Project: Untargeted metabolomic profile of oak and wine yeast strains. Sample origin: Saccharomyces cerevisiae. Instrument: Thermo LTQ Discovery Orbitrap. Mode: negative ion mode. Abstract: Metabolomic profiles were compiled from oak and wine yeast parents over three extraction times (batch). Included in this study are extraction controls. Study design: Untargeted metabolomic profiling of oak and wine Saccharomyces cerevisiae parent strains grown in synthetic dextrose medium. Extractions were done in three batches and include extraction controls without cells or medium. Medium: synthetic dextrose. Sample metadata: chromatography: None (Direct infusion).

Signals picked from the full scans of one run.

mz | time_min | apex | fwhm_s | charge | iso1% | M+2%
656.243 | 0.03 | 4.0e5 | 5 | - | - | -
163.979 | 0.05 | 7.1e4 | 2 | - | - | -
164.118 | 0.05 | 8.1e4 | 2 | - | - | -
72.943 | 0.05 | 3.5e4 | 3 | - | - | -
164.065 | 0.06 | 7.2e4 | 3 | - | - | -
96.960 | 0.07 | 1.6e6 | 2 | - | - | -
656.427 | 0.07 | 2.5e5 | 3 | - | - | -
656.353 | 0.08 | 3.6e5 | 5 | - | - | -
656.472 | 0.08 | 3.3e5 | 2 | - | - | -
656.291 | 0.08 | 2.7e5 | 3 | - | - | -
326.582 | 0.08 | 2.1e5 | 6 | - | - | -
72.924 | 0.08 | 6.3e4 | 3 | - | - | -
164.126 | 0.08 | 5.0e4 | 2 | - | - | -
338.989 | 0.09 | 9.9e4 | 2 | - | - | -
164.032 | 0.09 | 9.3e4 | 6 | - | - | -
679.450 | 0.09 | 5.8e4 | 4 | - | - | -
72.921 | 0.09 | 5.4e4 | 9 | - | - | -
168.991 | 0.09 | 5.0e4 | 2 | - | - | -
194.946 | 0.09 | 4.3e4 | 2 | - | - | -
419.459 | 0.09 | 3.4e4 | 4 | - | - | -
570.929 | 0.09 | 3.2e4 | 3 | - | - | -
96.960 | 0.10 | 8.0e6 | 2 | - | - | -
259.022 | 0.10 | 5.6e4 | 4 | - | - | -
655.812 | 0.10 | 2.9e5 | 4 | - | - | -
72.859 | 0.10 | 7.1e4 | 6 | - | - | -
72.845 | 0.10 | 4.1e4 | 4 | - | - | -
115.041 | 0.10 | 2.3e4 | 4 | - | - | -
72.877 | 0.11 | 8.7e4 | 2 | - | - | -
72.861 | 0.11 | 3.9e4 | 3 | - | - | -
292.895 | 0.11 | 3.9e4 | 4 | - | - | -
163.898 | 0.11 | 2.9e4 | 7 | - | - | -
655.921 | 0.12 | 4.6e5 | 8 | - | - | -
655.865 | 0.12 | 2.6e5 | 3 | - | - | -
326.573 | 0.12 | 1.5e5 | 5 | - | - | -
163.982 | 0.12 | 1.4e5 | 4 | - | - | -
164.051 | 0.12 | 9.1e4 | 4 | - | - | -
72.881 | 0.12 | 6.3e4 | 9 | - | - | -
655.706 | 0.13 | 2.4e5 | 5 | - | - | -
164.028 | 0.13 | 9.4e4 | 7 | - | - | -
97.960 | 0.13 | 7.3e4 | 8 | - | - | -
163.942 | 0.13 | 4.4e4 | 6 | - | - | -
488.754 | 0.13 | 4.3e4 | 4 | - | - | -
79.958 | 0.14 | 1.1e6 | 7 | - | - | -
656.078 | 0.14 | 2.9e5 | 3 | - | - | -
656.342 | 0.14 | 1.9e5 | 4 | - | - | -
234.878 | 0.14 | 1.2e5 | 10 | - | - | -
352.833 | 0.14 | 1.1e5 | 7 | - | - | -
466.773 | 0.14 | 1.0e5 | 5 | - | - | -
98.965 | 0.14 | 1.0e5 | 6 | - | - | -
163.961 | 0.14 | 7.8e4 | 7 | - | - | -
87.009 | 0.14 | 6.3e4 | 14 | - | - | -
72.915 | 0.14 | 5.6e4 | 10 | - | - | -
164.038 | 0.14 | 4.9e4 | 9 | - | - | -
72.923 | 0.14 | 4.5e4 | 10 | - | - | -
332.847 | 0.14 | 3.9e4 | 5 | - | - | -
227.202 | 0.14 | 9.6e5 | 8 | 1 | 11 | -
98.956 | 0.14 | 4.7e5 | 8 | - | - | -
655.882 | 0.14 | 4.2e5 | 4 | 3 | 99 | -
330.851 | 0.14 | 2.5e5 | 7 | - | - | -
171.139 | 0.14 | 1.3e5 | 8 | - | - | -
504.729 | 0.14 | 1.1e5 | 6 | - | - | -
163.908 | 0.14 | 6.8e4 | 2 | - | - | -
164.004 | 0.14 | 6.0e4 | 5 | - | - | -
428.818 | 0.14 | 5.6e4 | 3 | - | - | -
679.443 | 0.15 | 6.6e4 | 5 | - | - | -
194.928 | 0.16 | 2.4e6 | 7 | - | - | -
216.909 | 0.16 | 3.0e5 | 9 | - | - | -
196.923 | 0.16 | 2.1e5 | 6 | - | - | -
78.959 | 0.16 | 1.3e5 | 12 | - | - | -
311.168 | 0.16 | 1.2e5 | 9 | - | - | -
370.804 | 0.16 | 7.8e4 | 6 | - | - | -
163.924 | 0.16 | 7.0e4 | 6 | - | - | -
164.061 | 0.16 | 6.9e4 | 7 | - | - | -
297.153 | 0.16 | 6.0e4 | 7 | - | - | -
216.919 | 0.16 | 4.1e4 | 12 | - | - | -
196.932 | 0.16 | 3.8e4 | 4 | - | - | -
88.041 | 0.16 | 3.6e4 | 12 | - | - | -
679.483 | 0.16 | 3.1e4 | 3 | - | - | -
72.840 | 0.16 | 2.9e4 | 3 | - | - | -
96.960 | 0.17 | 9.6e6 | 3 | - | - | -
232.883 | 0.17 | 2.0e6 | 8 | - | - | -
368.807 | 0.17 | 3.9e5 | 7 | - | - | -
655.781 | 0.17 | 3.0e5 | 8 | 3 | 72 | -
655.973 | 0.17 | 2.4e5 | 3 | - | - | -
655.625 | 0.17 | 1.8e5 | 3 | - | - | -
421.226 | 0.17 | 1.3e5 | 10 | - | - | -
102.056 | 0.17 | 1.2e5 | 11 | - | - | -
164.016 | 0.17 | 9.7e4 | 3 | - | - | -
164.011 | 0.17 | 9.2e4 | 5 | - | - | -
253.217 | 0.17 | 7.4e4 | 8 | - | - | -
234.883 | 0.17 | 7.1e4 | 10 | - | - | -
81.953 | 0.17 | 6.0e4 | 2 | - | - | -
271.228 | 0.17 | 5.0e4 | 12 | - | - | -
72.854 | 0.17 | 4.8e4 | 5 | - | - | -
130.088 | 0.17 | 3.5e4 | 8 | - | - | -
390.789 | 0.17 | 2.5e4 | 4 | - | - | -
255.233 | 0.18 | 7.7e5 | 9 | 1 | 16 | -
656.195 | 0.18 | 4.2e5 | 5 | - | - | -
281.248 | 0.18 | 1.6e5 | 8 | 1 | 27 | -
119.035 | 0.18 | 1.4e5 | 12 | - | - | -
